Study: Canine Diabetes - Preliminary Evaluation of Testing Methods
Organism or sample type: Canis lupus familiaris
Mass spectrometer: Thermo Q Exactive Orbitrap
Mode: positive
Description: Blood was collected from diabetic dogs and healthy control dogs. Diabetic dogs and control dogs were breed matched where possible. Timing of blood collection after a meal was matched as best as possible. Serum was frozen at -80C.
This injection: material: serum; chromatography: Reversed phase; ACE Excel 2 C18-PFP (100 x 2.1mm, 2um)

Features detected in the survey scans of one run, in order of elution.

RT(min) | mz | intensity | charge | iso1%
1.30 | 148.0183 | 1.9e5 | - | -
1.31 | 91.0274 | 6.2e5 | - | -
1.31 | 111.0552 | 3.2e5 | - | -
1.31 | 148.0601 | 2.2e5 | - | -
1.31 | 200.9952 | 1.8e5 | - | -
1.31 | 162.9972 | 2.5e5 | - | -
1.31 | 145.0350 | 1.8e5 | - | -
1.33 | 114.0662 | 6.1e5 | - | -
1.34 | 247.0918 | 7.2e5 | 1 | 10
1.34 | 172.5416 | 3.1e5 | - | -
1.35 | 113.0345 | 1.1e6 | 1 | 4
1.35 | 146.0447 | 3.2e5 | - | -
1.36 | 269.0738 | 2.5e5 | - | -
1.37 | 132.0034 | 1.9e5 | - | -
1.37 | 100.0289 | 1.8e5 | - | -
1.37 | 180.9893 | 2.0e5 | - | -
1.37 | 114.0661 | 7.3e5 | 1 | 7
1.37 | 234.0101 | 3.3e5 | - | -
1.37 | 130.0079 | 2.9e5 | - | -
1.37 | 132.1129 | 2.1e5 | - | -
1.38 | 172.0401 | 1.3e6 | 1 | 7
1.38 | 205.0637 | 2.7e5 | - | -
1.38 | 188.0345 | 2.4e5 | - | -
1.39 | 229.1176 | 6.3e5 | 1 | 11
1.39 | 170.0244 | 2.9e5 | - | -
1.39 | 212.1024 | 2.4e5 | - | -
1.40 | 209.0553 | 3.6e5 | 1 | 11
1.40 | 146.0925 | 3.5e5 | - | -
1.40 | 171.5337 | 1.2e6 | - | -
1.40 | 162.5282 | 2.5e5 | - | -
1.40 | 170.5145 | 1.9e5 | - | -
1.41 | 183.0418 | 1.8e5 | - | -
1.41 | 186.1121 | 1.1e6 | 1 | 9
1.41 | 136.0616 | 2.9e5 | - | -
1.42 | 176.0550 | 4.1e5 | - | -
1.42 | 88.0757 | 3.3e5 | - | -
1.43 | 131.0450 | 2.6e5 | - | -
1.43 | 174.0385 | 1.8e5 | - | -
1.43 | 156.0628 | 5.0e5 | - | -
1.44 | 150.0771 | 4.9e5 | 1 | 6
1.45 | 129.0520 | 6.7e5 | - | -
1.48 | 114.0661 | 4.0e5 | - | -
1.49 | 157.0969 | 7.5e5 | - | -
1.49 | 159.0761 | 2.7e5 | - | -
1.49 | 159.0083 | 2.4e5 | - | -
1.49 | 137.0266 | 1.1e6 | 1 | 4
1.49 | 119.0160 | 2.4e5 | - | -
1.49 | 123.5178 | 2.0e5 | - | -
1.50 | 131.0337 | 4.4e5 | - | -
1.51 | 112.0869 | 3.0e5 | - | -
1.51 | 569.1807 | 2.9e5 | 1 | 26
1.52 | 453.1948 | 4.1e5 | 1 | 22
1.52 | 358.0548 | 3.8e5 | 1 | 15
1.52 | 108.5363 | 2.4e5 | - | -
1.52 | 296.0844 | 1.1e6 | 1 | 13
1.52 | 111.0391 | 2.8e5 | - | -
1.52 | 320.1078 | 2.0e5 | - | -
1.52 | 158.1682 | 1.9e5 | - | -
1.52 | 100.0327 | 4.1e5 | - | -
1.52 | 431.2125 | 2.8e5 | 1 | 29
1.53 | 116.1069 | 2.7e5 | - | -
1.53 | 176.9715 | 2.0e5 | - | -
1.53 | 124.0504 | 1.0e6 | 1 | 5
1.53 | 293.0761 | 2.7e5 | - | -
1.53 | 143.0580 | 1.8e5 | - | -
1.54 | 184.9851 | 6.1e5 | - | -
1.54 | 162.0071 | 3.2e5 | - | -
1.54 | 124.0585 | 3.2e5 | - | -
1.54 | 517.1883 | 2.7e5 | 1 | 27
1.54 | 186.9560 | 2.0e5 | - | -
1.54 | 159.1146 | 4.4e5 | - | -
1.55 | 124.0630 | 3.6e5 | - | -
1.56 | 169.0605 | 4.3e5 | - | -
1.56 | 120.0236 | 3.7e5 | - | -
1.56 | 186.9805 | 2.9e5 | - | -
1.56 | 259.1280 | 1.8e5 | - | -
1.56 | 300.2273 | 2.8e5 | 1 | 17
1.57 | 161.9689 | 1.9e5 | - | -
1.58 | 196.0732 | 1.9e5 | - | -
1.60 | 123.5178 | 5.3e5 | - | -
1.61 | 111.0916 | 7.0e5 | 1 | 6
1.61 | 135.0257 | 4.3e5 | - | -
1.62 | 114.5126 | 2.4e5 | - | -
1.62 | 214.9857 | 2.1e5 | - | -
1.62 | 269.1236 | 2.0e5 | 1 | 14
1.62 | 126.0204 | 3.5e5 | - | -
1.66 | 158.1281 | 3.0e5 | - | -
1.66 | 118.0498 | 2.2e5 | - | -
1.66 | 155.0813 | 1.3e6 | 1 | 7
1.68 | 83.0216 | 2.1e5 | - | -
1.68 | 103.0501 | 2.6e5 | - | -
1.69 | 172.0399 | 5.3e5 | 1 | 6
1.69 | 150.0581 | 1.1e6 | 1 | 6
1.70 | 195.1156 | 1.9e5 | - | -
1.70 | 120.0654 | 1.8e5 | - | -
1.70 | 162.0757 | 8.3e5 | 1 | 6
1.73 | 140.0679 | 1.0e6 | 1 | 6
1.73 | 293.0535 | 5.4e5 | 1 | 11
1.73 | 97.0284 | 4.1e5 | - | -
1.74 | 163.0597 | 5.9e5 | - | -
1.74 | 439.1777 | 5.1e5 | 1 | 20
1.74 | 142.0385 | 4.6e5 | - | -
1.74 | 228.0748 | 4.5e5 | - | -
1.74 | 309.0258 | 4.3e5 | 1 | 13
1.74 | 254.1590 | 4.0e5 | - | -
1.74 | 180.0865 | 3.6e5 | - | -
1.74 | 178.1071 | 2.3e5 | - | -
1.74 | 142.0862 | 1.7e5 | - | -
1.74 | 209.1015 | 8.1e5 | 1 | 9
1.74 | 133.0331 | 2.3e5 | - | -
1.74 | 165.0545 | 3.9e5 | - | -
1.75 | 170.0784 | 5.6e5 | - | -
1.75 | 102.0913 | 9.7e5 | 1 | 6
1.75 | 102.0549 | 5.6e5 | 1 | 6
1.75 | 114.0661 | 3.9e5 | - | -
1.75 | 197.5542 | 2.2e5 | 2 | 16
1.75 | 188.5488 | 2.1e5 | - | -
1.76 | 208.0632 | 3.4e5 | - | -
1.76 | 88.0757 | 3.0e5 | - | -
1.76 | 109.0284 | 3.6e5 | - | -
1.76 | 100.0231 | 2.9e5 | - | -
1.76 | 84.0443 | 4.4e5 | - | -
1.76 | 119.0894 | 2.2e5 | - | -
1.77 | 123.0258 | 3.5e5 | - | -
1.77 | 111.5311 | 3.1e5 | - | -
1.77 | 120.5363 | 2.7e5 | - | -
1.77 | 114.0206 | 1.8e5 | - | -
1.77 | 143.5390 | 4.3e5 | - | -
1.77 | 259.0917 | 3.4e5 | 1 | 11
1.77 | 229.9740 | 3.3e5 | - | -
1.77 | 232.0122 | 2.4e5 | - | -
1.77 | 125.5285 | 2.2e5 | - | -
1.77 | 190.0818 | 2.0e5 | - | -
1.77 | 185.0302 | 1.9e5 | - | -
1.77 | 214.0017 | 2.6e5 | - | -
1.77 | 270.9994 | 2.5e5 | - | -
1.77 | 146.0416 | 2.3e5 | - | -
1.78 | 226.0792 | 2.3e5 | - | -
1.79 | 204.0974 | 1.3e6 | 1 | 7
1.79 | 142.0974 | 4.1e5 | 1 | 9
1.79 | 128.0818 | 3.8e5 | - | -
1.81 | 200.0913 | 5.4e5 | 1 | 10
1.82 | 129.0547 | 3.4e5 | - | -
1.84 | 168.0652 | 8.4e5 | 1 | 8
1.85 | 115.0284 | 2.8e5 | - | -
1.85 | 154.0472 | 1.2e6 | 1 | 6
1.85 | 177.1230 | 2.1e5 | - | -
1.86 | 210.0603 | 8.0e5 | 1 | 7
1.86 | 147.0286 | 4.0e5 | - | -
1.86 | 157.0206 | 1.9e5 | - | -
1.86 | 129.0181 | 6.0e5 | 1 | 7
1.86 | 145.5126 | 5.6e5 | - | -
1.86 | 215.0157 | 4.0e5 | 1 | 12
1.86 | 175.0234 | 2.8e5 | - | -
1.86 | 193.0340 | 1.9e5 | - | -
1.88 | 147.0761 | 2.8e5 | - | -
1.88 | 121.0719 | 2.0e5 | - | -
1.90 | 125.5064 | 2.3e5 | - | -
1.91 | 175.0020 | 3.4e5 | - | -
1.91 | 170.0479 | 3.3e5 | - | -
1.91 | 195.9583 | 1.8e5 | - | -
1.91 | 175.1074 | 3.6e5 | 1 | 7
1.91 | 135.0109 | 2.5e5 | - | -
1.95 | 128.0705 | 1.2e6 | 1 | 7
1.95 | 273.0836 | 5.4e5 | 1 | 11
1.95 | 220.9976 | 1.9e5 | - | -
1.96 | 138.0427 | 6.4e5 | - | -
1.96 | 183.0510 | 2.4e5 | - | -
1.96 | 126.5237 | 2.1e5 | - | -
1.96 | 109.0759 | 3.2e5 | - | -
1.97 | 152.0703 | 7.3e5 | 1 | 8
1.97 | 197.9843 | 3.6e5 | 1 | 7
1.97 | 116.1069 | 2.3e5 | - | -
1.98 | 109.5204 | 7.7e5 | - | -
1.98 | 121.0283 | 4.1e5 | - | -
1.98 | 125.0207 | 3.6e5 | - | -
1.98 | 103.0389 | 7.6e5 | - | -
1.98 | 100.5151 | 2.5e5 | - | -
1.98 | 186.9909 | 2.1e5 | - | -
1.99 | 126.0661 | 2.1e5 | - | -
1.99 | 112.0231 | 1.8e5 | - | -
1.99 | 114.0662 | 2.8e5 | - | -
2.02 | 131.0813 | 3.9e5 | - | -
2.02 | 161.0239 | 3.8e5 | - | -
2.07 | 189.0065 | 7.9e5 | - | -
2.07 | 204.9789 | 6.7e5 | 1 | 7
2.07 | 133.0331 | 2.5e5 | - | -
2.08 | 188.0913 | 1.9e5 | - | -
2.08 | 122.0361 | 7.5e5 | - | -
2.08 | 113.0309 | 6.2e5 | - | -
2.08 | 105.0545 | 5.7e5 | - | -
2.08 | 143.0580 | 2.5e5 | - | -
2.08 | 207.0171 | 3.5e5 | - | -
2.09 | 280.0895 | 8.4e5 | 1 | 10
2.09 | 110.5282 | 1.9e5 | - | -
2.09 | 124.0505 | 1.2e6 | 1 | 5
2.12 | 182.0299 | 2.9e5 | - | -
2.12 | 485.1982 | 6.8e5 | 1 | 22
2.12 | 134.0267 | 2.0e5 | - | -
2.14 | 455.1878 | 4.6e5 | 1 | 23
2.15 | 142.0856 | 5.4e5 | 1 | 11
2.15 | 138.0522 | 3.5e5 | - | -
2.15 | 98.0599 | 1.8e5 | - | -
2.16 | 250.0791 | 5.6e5 | - | -
2.16 | 81.5205 | 6.1e5 | - | -
2.16 | 117.0739 | 2.2e5 | - | -
2.17 | 140.0675 | 6.1e5 | - | -
2.17 | 176.0655 | 2.7e5 | - | -
2.17 | 355.1518 | 1.9e5 | - | -
2.17 | 169.0332 | 5.4e5 | - | -
2.17 | 139.9631 | 4.1e5 | - | -
2.17 | 263.1957 | 3.7e5 | - | -
2.17 | 127.0388 | 3.0e5 | - | -
2.17 | 87.0933 | 1.8e5 | - | -
2.18 | 216.0536 | 6.1e5 | - | -
2.18 | 147.0504 | 3.0e5 | - | -
2.18 | 154.0467 | 6.4e5 | - | -
2.18 | 224.0581 | 5.1e5 | - | -
2.18 | 232.0261 | 2.2e5 | - | -
2.19 | 83.0603 | 1.1e6 | - | -
2.19 | 186.1123 | 1.8e5 | - | -
2.19 | 242.0813 | 1.2e6 | - | -
2.19 | 79.5195 | 2.3e5 | - | -
2.20 | 132.2628 | 2.9e5 | - | -
2.20 | 152.0314 | 5.8e5 | - | -
2.20 | 86.0600 | 1.9e5 | - | -
2.21 | 100.0392 | 2.2e5 | - | -
2.21 | 132.1396 | 9.3e5 | - | -
2.21 | 99.0335 | 1.9e5 | - | -
2.21 | 97.9913 | 1.8e5 | - | -
2.22 | 146.0808 | 6.1e5 | - | -
2.22 | 88.0391 | 3.6e5 | - | -
2.23 | 84.0443 | 2.2e5 | - | -
2.24 | 129.0258 | 5.2e5 | - | -
2.24 | 213.9789 | 1.9e5 | - | -
2.25 | 120.0203 | 8.1e5 | - | -
2.25 | 174.9910 | 3.5e5 | - | -
2.25 | 141.0154 | 2.1e5 | - | -
2.25 | 198.0072 | 2.0e5 | - | -
2.25 | 108.5125 | 7.4e5 | - | -
2.25 | 119.0337 | 3.8e5 | - | -
2.25 | 202.9857 | 2.6e5 | - | -
2.26 | 117.5178 | 9.4e5 | - | -
2.26 | 105.0366 | 1.7e5 | - | -
2.26 | 84.0808 | 2.4e5 | - | -
2.26 | 140.0228 | 5.0e5 | - | -
2.27 | 261.0274 | 1.8e5 | - | -
2.28 | 266.0739 | 2.9e5 | - | -
2.28 | 113.0708 | 4.4e5 | 1 | 13
2.29 | 87.0441 | 1.1e6 | 1 | 5
2.29 | 113.0309 | 1.4e6 | - | -
2.29 | 144.5411 | 1.0e6 | - | -
2.29 | 105.0546 | 8.2e5 | 1 | 4
2.29 | 204.9789 | 8.0e5 | 1 | 7
2.29 | 101.5229 | 7.6e5 | - | -
2.29 | 153.0631 | 4.6e5 | - | -
2.29 | 176.0514 | 4.1e5 | 2 | 16
2.29 | 149.0182 | 3.1e5 | - | -
2.29 | 124.0279 | 2.7e5 | - | -
2.29 | 167.0289 | 1.9e5 | - | -
2.29 | 133.5348 | 1.7e5 | - | -
2.30 | 122.5379 | 2.7e5 | - | -
2.30 | 207.0170 | 6.3e5 | 1 | 7
2.30 | 184.0277 | 2.0e5 | - | -
2.32 | 156.1017 | 3.0e5 | - | -
2.34 | 147.0761 | 8.6e5 | 1 | 5
2.34 | 129.0656 | 4.8e5 | 1 | 5
2.34 | 86.0600 | 2.6e5 | - | -
2.36 | 83.0216 | 2.7e5 | - | -
2.37 | 125.0024 | 2.1e5 | - | -
2.37 | 157.9734 | 2.2e5 | - | -
2.39 | 120.0236 | 3.1e5 | 1 | 10
2.39 | 99.0032 | 2.8e5 | - | -
2.39 | 164.9478 | 1.7e5 | - | -
2.41 | 160.1075 | 1.9e5 | - | -
2.42 | 166.9859 | 1.9e5 | - | -
2.44 | 96.1590 | 6.9e5 | - | -
2.44 | 175.0220 | 2.8e5 | - | -
2.44 | 100.0392 | 2.4e5 | - | -
2.44 | 164.1465 | 1.8e5 | - | -
2.45 | 140.1515 | 2.1e5 | - | -
2.45 | 110.0086 | 1.8e5 | - | -
2.45 | 176.0656 | 4.7e5 | - | -
2.46 | 75.0311 | 4.6e5 | - | -
2.46 | 432.2373 | 4.5e5 | - | -
2.46 | 73.0281 | 2.5e5 | - | -
2.46 | 285.1780 | 1.9e5 | - | -
2.47 | 91.1130 | 1.2e6 | - | -
2.47 | 263.1955 | 7.1e5 | - | -
2.47 | 135.9452 | 3.4e5 | - | -
2.47 | 131.3673 | 2.1e5 | - | -
2.47 | 132.8421 | 2.1e5 | - | -
2.47 | 135.1083 | 1.8e5 | - | -
2.47 | 216.0536 | 9.6e5 | - | -
2.47 | 137.1181 | 5.4e5 | - | -
2.47 | 347.1476 | 3.6e5 | - | -
2.47 | 170.0567 | 1.9e5 | - | -
2.48 | 232.0261 | 3.2e5 | - | -
2.48 | 160.1031 | 2.8e5 | - | -
2.48 | 83.0603 | 9.8e5 | - | -
2.48 | 203.0517 | 2.6e5 | - | -
2.48 | 234.0642 | 2.8e5 | - | -
2.49 | 146.0442 | 2.2e5 | - | -
2.49 | 135.1092 | 2.1e5 | - | -
2.49 | 125.0597 | 2.3e5 | - | -
2.50 | 171.1377 | 1.9e5 | - | -
2.50 | 188.0539 | 1.1e6 | - | -
2.51 | 79.5194 | 1.9e5 | - | -
2.51 | 131.9414 | 3.9e5 | - | -
2.52 | 131.9455 | 2.8e5 | - | -
2.52 | 79.5195 | 1.8e5 | - | -
2.53 | 139.9820 | 9.0e5 | - | -
2.55 | 118.9425 | 1.2e6 | - | -
2.55 | 84.0444 | 2.0e5 | - | -
2.57 | 129.0545 | 2.6e5 | - | -
2.59 | 111.0916 | 3.6e5 | 1 | 7
2.59 | 158.0922 | 2.6e5 | - | -
2.64 | 157.9736 | 2.2e5 | - | -
2.65 | 294.1539 | 2.2e5 | - | -
2.68 | 226.0832 | 3.9e5 | 1 | 9
2.69 | 203.0074 | 4.1e5 | 1 | 6
2.70 | 88.0757 | 2.5e5 | - | -
2.76 | 113.0344 | 3.7e5 | - | -
2.81 | 169.0603 | 8.4e5 | - | -
2.82 | 280.0896 | 3.6e5 | 1 | 12
2.82 | 142.5311 | 2.1e5 | - | -
2.82 | 142.0496 | 2.7e5 | 1 | 8
2.83 | 121.0396 | 2.1e5 | - | -
2.84 | 139.0500 | 1.0e6 | 1 | 7
2.86 | 158.1537 | 1.8e5 | - | -
2.88 | 160.1077 | 2.0e5 | - | -
2.89 | 116.1069 | 7.2e5 | 1 | 6
2.93 | 294.1539 | 3.3e5 | 1 | 14
2.93 | 85.0284 | 3.7e5 | - | -
2.94 | 127.0388 | 4.5e5 | 1 | 7
2.94 | 130.5256 | 2.7e5 | - | -
2.96 | 129.0656 | 3.5e5 | 1 | 5
2.97 | 188.1277 | 2.4e5 | 1 | 9
3.00 | 151.0389 | 9.9e5 | 1 | 8
3.14 | 154.0834 | 1.9e5 | - | -
3.15 | 113.0596 | 7.7e5 | - | -
3.15 | 214.1179 | 2.0e5 | - | -
3.16 | 153.0518 | 5.6e5 | 1 | 7
3.16 | 131.0701 | 2.8e5 | - | -
3.29 | 194.0840 | 1.9e5 | - | -
3.30 | 105.0032 | 2.6e5 | - | -
3.31 | 186.9805 | 2.2e5 | - | -
3.33 | 134.9866 | 2.7e5 | - | -
3.34 | 123.0438 | 1.5e6 | 1 | 8
3.34 | 171.0745 | 6.0e5 | - | -
3.34 | 142.0954 | 3.1e5 | - | -
3.34 | 83.0603 | 9.1e5 | - | -
3.34 | 220.0365 | 3.5e5 | 1 | 7
3.34 | 363.1538 | 3.4e5 | 1 | 17
3.34 | 210.0828 | 3.3e5 | - | -
3.34 | 107.0486 | 3.1e5 | 1 | 6
3.35 | 119.0489 | 5.7e5 | 1 | 8
3.35 | 266.0327 | 5.6e5 | - | -
3.35 | 147.0437 | 5.5e5 | 1 | 13
3.35 | 106.9919 | 2.2e5 | - | -
3.36 | 97.0284 | 2.4e5 | - | -
3.37 | 146.1174 | 2.3e5 | - | -
3.41 | 146.0809 | 1.8e5 | - | -
3.47 | 88.0757 | 2.3e5 | - | -
3.48 | 156.0417 | 1.8e5 | - | -
3.52 | 186.1120 | 3.3e5 | - | -
3.53 | 181.0525 | 2.2e5 | 1 | 9
3.58 | 282.1189 | 5.0e5 | - | -
3.60 | 192.1590 | 5.3e5 | - | -
3.69 | 204.1338 | 9.6e5 | 1 | 9
3.69 | 128.0191 | 4.8e5 | - | -
3.76 | 144.0652 | 7.3e5 | 1 | 7
3.77 | 221.0915 | 2.9e5 | 1 | 12
3.91 | 204.1338 | 3.1e5 | - | -
3.94 | 159.0761 | 1.8e5 | - | -
3.97 | 176.0736 | 4.6e5 | 1 | 8
4.01 | 148.0965 | 1.9e5 | - | -
4.02 | 79.5195 | 1.7e5 | - | -
4.03 | 141.0518 | 4.4e5 | 1 | 5
4.11 | 126.0661 | 2.5e5 | - | -
4.16 | 172.0965 | 1.9e5 | - | -
4.22 | 173.0781 | 6.6e5 | 1 | 7
4.22 | 151.0962 | 2.3e5 | 1 | 8
4.33 | 203.1384 | 1.8e5 | 1 | 9
4.47 | 125.0024 | 2.6e5 | - | -
4.53 | 129.0543 | 1.8e5 | - | -
4.54 | 226.1043 | 2.0e5 | - | -
4.66 | 151.0612 | 4.3e5 | 1 | 6
4.67 | 173.0430 | 4.8e5 | 1 | 7
4.84 | 116.9661 | 6.5e5 | - | -
4.87 | 161.9689 | 2.0e5 | - | -
4.89 | 104.5232 | 1.8e5 | - | -
4.95 | 122.0574 | 1.1e6 | - | -
4.95 | 99.0032 | 3.6e5 | - | -
4.95 | 192.1590 | 2.4e5 | 1 | 10
5.06 | 105.0032 | 2.8e5 | - | -
5.09 | 144.1017 | 1.7e5 | - | -
5.14 | 120.9807 | 1.4e6 | - | -
5.14 | 166.9860 | 3.2e5 | - | -
5.14 | 126.9980 | 4.5e5 | - | -
